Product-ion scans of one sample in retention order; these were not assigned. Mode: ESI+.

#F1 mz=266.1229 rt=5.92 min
59.0499 : 5.39 | 80.9485 : 5.29 | 120.0810 : 4.68 | 142.9820 : 16.20 | 156.9975 : 42.24 | 159.0130 : 4.50 | 185.0290 : 17.71 | 197.0290 : 26.59 | 199.0443 : 100.00 | 201.0602 : 3.49 | 202.0862 : 3.27 | 202.8713 : 3.31 | 207.2405 : 3.34 | 223.9703 : 21.09 | 241.0911 : 93.85 | 243.1065 : 20.51 | 266.1232 : 5.45

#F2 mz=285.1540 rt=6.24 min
116.9664 : 100.00 | 156.9975 : 12.60 | 159.0131 : 59.77 | 160.9765 : 4.01 | 185.0290 : 3.71 | 197.0287 : 4.78 | 199.0442 : 26.34 | 201.0598 : 16.75 | 225.9683 : 26.64 | 241.0911 : 39.82 | 243.1074 : 11.43 | 267.9793 : 25.98

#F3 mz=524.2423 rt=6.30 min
52.9463 : 2.40 | 64.0900 : 2.76 | 73.0172 : 2.26 | 75.9515 : 2.18 | 127.0326 : 5.71 | 128.0404 : 3.00 | 202.0645 : 15.28 | 280.0074 : 2.67 | 480.2519 : 17.32 | 524.2421 : 100.00

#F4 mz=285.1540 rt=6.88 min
63.0004 : 5.52 | 70.0144 : 3.02 | 71.0498 : 3.84 | 96.8898 : 7.23 | 98.9845 : 3.08 | 109.9300 : 3.04 | 111.8684 : 3.20 | 116.9664 : 100.00 | 125.0006 : 3.28 | 142.9818 : 3.88 | 156.9977 : 6.89 | 159.0130 : 85.74 | 160.9767 : 6.77 | 173.0963 : 3.99 | 185.0294 : 3.45 | 197.0289 : 4.60 | 199.0443 : 33.01 | 201.0602 : 21.09 | 222.9692 : 4.72 | 223.1112 : 3.44 | 225.1274 : 27.39 | 239.1432 : 15.70 | 241.0911 : 64.84 | 243.1072 : 26.00 | 250.0372 : 3.23 | 267.1376 : 22.84

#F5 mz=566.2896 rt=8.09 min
104.1074 : 8.23 | 127.0326 : 11.84 | 184.0733 : 29.39 | 185.0379 : 3.60 | 202.0645 : 100.00 | 548.2779 : 6.42

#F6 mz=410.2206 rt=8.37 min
87.0445 : 5.34 | 92.0169 : 9.44 | 97.0651 : 3.59 | 110.0273 : 100.00 | 111.0807 : 3.48 | 123.0810 : 3.05 | 127.0326 : 9.16 | 187.1326 : 3.39 | 202.0645 : 14.17 | 207.1380 : 11.54 | 215.1277 : 16.15 | 225.1485 : 13.34 | 265.1795 : 26.00 | 410.2230 : 6.49

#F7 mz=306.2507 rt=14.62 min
57.0707 : 15.86 | 67.0549 : 15.39 | 80.9484 : 24.44 | 81.0705 : 24.52 | 93.0704 : 28.74 | 95.0861 : 17.50 | 105.0703 : 19.41 | 107.0859 : 20.89 | 119.0858 : 26.37 | 120.0891 : 17.92 | 121.1014 : 24.90 | 122.1047 : 22.55 | 133.1012 : 29.54 | 134.1045 : 25.56 | 147.1169 : 21.12 | 148.1202 : 21.45 | 162.0995 : 15.81 | 175.1117 : 16.22 | 176.1149 : 15.58 | 194.1259 : 16.44 | 208.1414 : 27.22 | 218.1982 : 29.83 | 222.1567 : 16.63 | 246.2296 : 39.18 | 260.2089 : 25.46 | 270.2294 : 14.92 | 288.2402 : 30.20 | 306.2506 : 100.00

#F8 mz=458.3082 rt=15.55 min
69.0705 : 3.31 | 81.0704 : 3.59 | 83.0861 : 4.10 | 95.0859 : 3.90 | 97.1015 : 3.62 | 109.1014 : 3.09 | 157.1011 : 16.53 | 171.1168 : 3.27 | 175.1115 : 6.57 | 195.1168 : 7.86 | 197.1323 : 5.12 | 209.1321 : 10.15 | 211.1480 : 6.52 | 223.1478 : 10.03 | 227.1429 : 4.23 | 237.1627 : 4.86 | 250.1711 : 4.46 | 251.1792 : 8.51 | 337.2885 : 3.22 | 348.2805 : 3.57 | 363.3041 : 100.00 | 380.3299 : 8.33 | 381.3148 : 11.16 | 398.3413 : 29.74

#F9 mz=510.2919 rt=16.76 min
62.9824 : 4.75 | 86.0969 : 4.50 | 104.1073 : 68.41 | 167.9796 : 50.93 | 184.0732 : 10.03 | 449.2397 : 100.00 | 467.2505 : 3.43 | 510.2926 : 17.07

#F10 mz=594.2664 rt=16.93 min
167.9796 : 42.72 | 475.2555 : 100.00 | 536.3083 : 55.86

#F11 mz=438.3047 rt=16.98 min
57.0342 : 6.70 | 57.0707 : 6.82 | 71.0862 : 8.75 | 80.9484 : 3.95 | 85.1017 : 4.96 | 89.0603 : 3.70 | 101.0408 : 10.52 | 141.0020 : 11.72 | 178.0214 : 4.68 | 179.0177 : 100.00 | 184.0736 : 4.63 | 197.0283 : 50.10

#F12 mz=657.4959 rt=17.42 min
113.0963 : 3.30 | 119.0857 : 4.68 | 148.1119 : 4.27 | 276.2318 : 38.99 | 402.3730 : 3.51 | 514.4611 : 100.00 | 532.4719 : 21.68

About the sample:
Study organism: Bathymodiolus antarcticus|1684310
Acquired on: Q Exactive
Preparation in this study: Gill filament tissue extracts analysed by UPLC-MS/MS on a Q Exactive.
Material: gill filament
Study: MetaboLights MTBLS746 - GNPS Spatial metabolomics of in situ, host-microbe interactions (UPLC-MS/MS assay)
